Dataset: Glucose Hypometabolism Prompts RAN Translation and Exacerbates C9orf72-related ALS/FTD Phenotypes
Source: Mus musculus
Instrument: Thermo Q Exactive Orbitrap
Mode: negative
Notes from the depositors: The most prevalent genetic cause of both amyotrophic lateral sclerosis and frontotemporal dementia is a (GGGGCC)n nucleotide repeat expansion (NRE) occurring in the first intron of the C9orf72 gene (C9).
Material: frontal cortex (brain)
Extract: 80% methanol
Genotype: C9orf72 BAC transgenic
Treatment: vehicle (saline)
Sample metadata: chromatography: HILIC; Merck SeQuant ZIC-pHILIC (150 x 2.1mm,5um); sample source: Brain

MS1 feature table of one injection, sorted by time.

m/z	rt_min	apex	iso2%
346.948	13.00	3.7e4	-
229.954	13.00	3.7e4	-
337.995	13.00	2.7e4	-
89.002	13.00	2.7e4	-
252.924	13.02	3.0e5	-
234.914	13.02	1.4e5	-
312.891	13.02	1.3e5	-
330.902	13.02	1.2e5	-
374.847	13.02	9.6e4	-
315.879	13.02	5.7e4	-
348.912	13.02	4.5e4	-
390.955	13.02	4.3e4	-
356.862	13.02	4.2e4	-
390.869	13.02	4.0e4	-
408.879	13.02	3.5e4	-
298.932	13.02	3.0e4	-
316.877	13.02	2.8e4	-
253.924	13.02	2.6e4	-
341.012	13.02	2.6e4	-
163.025	13.04	7.9e4	-
242.991	13.04	6.5e4	-
194.906	13.04	5.7e4	-
284.947	13.04	4.9e4	-
307.151	13.04	4.7e4	-
260.976	13.04	3.0e4	-
150.020	13.04	3.0e4	-
436.966	13.04	2.7e4	-
276.895	13.04	2.3e4	-
176.035	13.04	2.2e4	-
338.989	13.07	3.5e5	-
271.034	13.07	9.8e4	-
210.008	13.07	7.6e4	-
398.955	13.07	5.0e4	-
280.910	13.07	2.7e4	-
414.977	13.07	2.4e4	-
449.034	13.09	3.4e4	-
369.011	13.09	2.6e4	-
358.887	13.09	2.4e4	-
157.062	13.09	2.3e4	-
308.968	13.11	5.6e4	-
686.123	13.11	2.7e4	-
200.943	13.11	2.3e4	-
272.947	13.13	1.2e5	-
119.000	13.13	2.5e4	-
470.920	13.13	2.4e4	-
119.030	13.15	4.2e4	-
133.052	13.15	2.8e4	-
209.009	13.15	2.5e4	-
71.014	13.17	3.2e5	-
168.991	13.17	1.8e5	-
238.977	13.17	1.4e5	-
72.993	13.17	8.3e4	-
144.067	13.19	1.0e5	-
482.010	13.19	8.5e4	-
125.900	13.19	6.0e4	-
303.012	13.19	5.6e4	-
157.006	13.19	3.2e4	-
89.027	13.19	3.1e4	-
677.963	13.19	3.1e4	-
180.030	13.19	2.9e4	-
460.028	13.21	3.3e5	-
78.959	13.21	2.1e5	-
464.946	13.21	1.6e5	-
247.166	13.21	7.7e4	-
95.025	13.21	4.8e4	-
558.004	13.21	4.3e4	-
350.950	13.21	3.3e4	-
122.025	13.23	2.1e5	-
289.018	13.23	7.9e4	-
348.026	13.23	5.4e4	-
518.054	13.23	4.7e4	-
237.981	13.23	4.0e4	-
132.804	13.25	1.3e5	-
384.033	13.25	1.2e5	-
725.108	13.25	9.5e4	-
252.973	13.25	9.0e4	-
127.004	13.25	7.7e4	-
290.981	13.25	7.7e4	-
215.017	13.25	7.2e4	-
151.061	13.25	6.5e4	-
496.072	13.25	5.1e4	-
129.092	13.25	3.3e4	-
160.061	13.25	3.0e4	-
267.036	13.27	1.7e5	-
137.036	13.27	1.1e5	-
140.035	13.27	9.7e4	-
125.036	13.27	7.2e4	-
143.071	13.27	7.2e4	-
127.040	13.27	6.0e4	-
159.010	13.27	5.8e4	-
579.986	13.27	5.5e4	-
440.028	13.27	4.2e4	-
150.056	13.27	3.8e4	-
420.091	13.27	3.3e4	-
96.987	13.27	3.2e4	-
349.022	13.30	2.4e5	-
250.145	13.30	4.7e4	-
622.080	13.30	4.5e4	-
351.038	13.30	4.4e4	-
140.046	13.30	3.3e4	-
